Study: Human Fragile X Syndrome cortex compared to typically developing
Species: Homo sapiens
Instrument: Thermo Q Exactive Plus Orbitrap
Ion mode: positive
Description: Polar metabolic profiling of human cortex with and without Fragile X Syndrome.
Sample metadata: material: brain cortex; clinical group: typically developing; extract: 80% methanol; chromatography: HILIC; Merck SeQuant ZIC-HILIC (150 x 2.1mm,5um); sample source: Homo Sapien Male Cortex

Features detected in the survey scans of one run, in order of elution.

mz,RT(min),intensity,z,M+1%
345.274,1.73,6.6e4,-,-
258.243,1.75,6.6e5,1,19
338.142,1.75,6.4e5,1,18
920.496,1.75,5.7e5,1,19
454.292,1.75,5.0e5,-,-
290.142,1.75,4.2e5,-,-
269.211,1.75,2.5e5,-,-
279.232,1.75,2.3e5,-,-
485.333,1.75,2.3e5,1,28
537.366,1.75,2.0e5,-,-
267.195,1.75,1.9e5,-,-
555.293,1.75,1.8e5,-,-
466.329,1.75,1.7e5,-,-
351.180,1.75,1.4e5,-,-
319.226,1.75,1.3e5,-,-
335.185,1.75,1.1e5,-,-
481.312,1.75,8.5e4,-,-
524.298,1.78,3.8e5,-,-
184.073,1.78,3.2e5,-,-
232.136,1.78,2.9e5,-,-
278.038,1.78,2.8e5,-,-
317.211,1.78,2.4e5,-,-
266.138,1.78,2.3e5,-,-
288.180,1.78,2.0e5,-,-
292.202,1.78,2.0e5,-,-
205.159,1.78,1.8e5,-,-
332.207,1.78,1.5e5,-,-
251.200,1.78,1.4e5,-,-
244.137,1.78,1.3e5,-,-
233.190,1.78,1.2e5,-,-
244.227,1.78,1.1e5,-,-
376.233,1.78,9.6e4,-,-
249.185,1.78,9.4e4,-,-
248.128,1.78,9.2e4,-,-
177.055,1.78,9.1e4,-,-
392.227,1.78,8.4e4,-,-
285.206,1.78,8.3e4,-,-
325.201,1.78,8.2e4,-,-
341.211,1.78,7.9e4,-,-
235.133,1.80,4.9e5,-,-
274.165,1.80,4.3e5,-,-
246.116,1.80,3.5e5,-,-
518.170,1.80,3.4e5,1,26
103.956,1.80,3.4e5,-,-
535.196,1.80,2.8e5,-,-
334.186,1.80,2.3e5,-,-
147.080,1.80,2.2e5,-,-
269.174,1.80,2.1e5,-,-
221.117,1.80,2.0e5,-,-
240.105,1.80,2.0e5,-,-
318.191,1.80,2.0e5,-,-
207.123,1.80,1.8e5,-,-
269.138,1.80,1.7e5,-,-
302.196,1.80,1.7e5,-,-
193.159,1.80,1.7e5,-,-
386.253,1.80,1.3e5,-,-
544.339,1.80,1.3e5,-,-
143.081,1.80,1.2e5,-,-
175.148,1.80,1.2e5,-,-
286.958,1.80,1.2e5,-,-
315.180,1.80,1.2e5,-,-
277.216,1.80,1.2e5,-,-
309.227,1.80,1.1e5,-,-
311.221,1.80,1.1e5,-,-
308.206,1.80,1.1e5,-,-
573.303,1.80,1.0e5,-,-
772.407,1.80,1.0e5,-,-
189.112,1.80,1.0e5,-,-
279.195,1.80,9.8e4,-,-
348.238,1.80,8.7e4,-,-
127.075,1.82,4.7e5,-,-
320.206,1.82,4.5e5,-,-
260.131,1.82,4.3e5,-,-
149.096,1.82,4.2e5,-,-
218.121,1.82,3.9e5,-,-
175.112,1.82,3.9e5,-,-
494.324,1.82,3.5e5,1,33
219.138,1.82,3.1e5,-,-
221.153,1.82,2.6e5,-,-
316.157,1.82,2.3e5,-,-
203.143,1.82,2.3e5,-,-
333.206,1.82,2.3e5,-,-
239.164,1.82,2.3e5,-,-
149.132,1.82,2.0e5,-,-
284.295,1.82,1.9e5,-,-
253.180,1.82,1.8e5,-,-
301.164,1.82,1.7e5,-,-
257.138,1.82,1.6e5,-,-
136.084,1.82,1.5e5,-,-
237.185,1.82,1.4e5,-,-
235.169,1.82,1.4e5,-,-
364.233,1.82,1.3e5,-,-
189.127,1.82,1.3e5,-,-
311.185,1.82,1.2e5,-,-
380.227,1.82,1.1e5,-,-
313.237,1.82,1.1e5,-,-
283.190,1.82,1.1e5,-,-
334.222,1.82,1.1e5,-,-
455.296,1.82,1.1e5,-,-
296.131,1.82,9.6e4,-,-
309.206,1.82,9.6e4,-,-
127.112,1.82,9.1e4,-,-
228.196,1.82,8.7e4,-,-
510.355,1.82,7.6e4,-,-
948.994,1.82,7.5e4,-,-
233.117,1.85,6.4e5,-,-
272.131,1.85,5.7e5,1,20
125.096,1.85,4.8e5,-,-
123.117,1.85,4.6e5,-,-
151.112,1.85,4.5e5,-,-
99.081,1.85,4.2e5,-,-
331.204,1.85,3.9e5,-,-
237.148,1.85,3.6e5,-,-
151.148,1.85,3.1e5,-,-
85.065,1.85,2.8e5,-,-
209.154,1.85,2.4e5,-,-
135.117,1.85,2.3e5,-,-
165.127,1.85,2.3e5,-,-
179.143,1.85,2.2e5,-,-
217.122,1.85,2.1e5,-,-
298.147,1.85,2.1e5,-,-
197.154,1.85,1.9e5,-,-
167.143,1.85,1.9e5,-,-
262.147,1.85,1.7e5,-,-
355.211,1.85,1.4e5,-,-
172.169,1.85,1.3e5,-,-
242.121,1.85,1.3e5,-,-
143.107,1.85,1.1e5,-,-
295.190,1.85,1.1e5,-,-
265.180,1.85,9.8e4,-,-
168.069,1.87,6.5e5,-,-
243.185,1.87,6.4e5,-,-
111.092,1.87,6.2e5,-,-
232.100,1.87,6.1e5,-,-
251.128,1.87,5.9e5,-,-
201.127,1.87,5.9e5,1,16
336.201,1.87,5.2e5,1,18
193.122,1.87,5.1e5,-,-
183.186,1.87,4.6e5,-,-
172.112,1.87,4.5e5,-,-
435.167,1.87,3.8e5,-,-
225.148,1.87,3.1e5,-,-
288.253,1.87,2.9e5,-,-
156.042,1.87,2.8e5,-,-
260.149,1.87,2.8e5,-,-
147.117,1.87,2.8e5,-,-
185.117,1.87,2.6e5,-,-
264.268,1.87,2.4e5,-,-
281.196,1.87,2.1e5,-,-
217.107,1.87,2.0e5,-,-
125.107,1.87,2.0e5,-,-
111.044,1.87,2.0e5,-,-
161.132,1.87,1.8e5,-,-
99.092,1.87,1.8e5,-,-
262.110,1.87,1.6e5,-,-
316.102,1.87,1.5e5,-,-
211.096,1.87,1.4e5,-,-
322.186,1.87,1.4e5,-,-
227.164,1.87,1.1e5,-,-
243.159,1.87,1.1e5,-,-
182.190,1.87,1.1e5,-,-
402.248,1.87,9.5e4,-,-
293.175,1.87,7.7e4,-,-
118.065,1.90,6.4e5,-,-
292.175,1.90,5.0e5,-,-
197.117,1.90,4.4e5,-,-
107.086,1.90,4.2e5,-,-
468.308,1.90,4.1e5,1,27
133.101,1.90,3.8e5,-,-
171.102,1.90,3.7e5,-,-
223.133,1.90,3.6e5,-,-
262.165,1.90,3.3e5,-,-
93.070,1.90,3.2e5,-,-
169.122,1.90,2.8e5,-,-
276.126,1.90,2.8e5,-,-
251.185,1.90,2.6e5,-,-
159.117,1.90,2.3e5,-,-
161.096,1.90,2.2e5,-,-
213.112,1.90,2.1e5,-,-
187.079,1.90,2.1e5,-,-
121.065,1.90,1.9e5,-,-
223.169,1.90,1.9e5,-,-
350.217,1.90,1.8e5,-,-
285.169,1.90,1.8e5,-,-
317.189,1.90,1.5e5,-,-
476.306,1.90,1.4e5,-,-
348.201,1.90,1.3e5,-,-
203.107,1.90,1.2e5,-,-
83.086,1.90,1.2e5,-,-
281.174,1.90,1.2e5,-,-
316.265,1.90,1.2e5,-,-
336.237,1.90,1.1e5,-,-
297.169,1.90,1.1e5,-,-
193.086,1.90,1.0e5,-,-
223.096,1.90,1.0e5,-,-
313.155,1.90,8.7e4,-,-
181.122,1.92,6.6e5,-,-
278.160,1.92,6.3e5,-,-
177.127,1.92,5.9e5,-,-
125.060,1.92,5.6e5,-,-
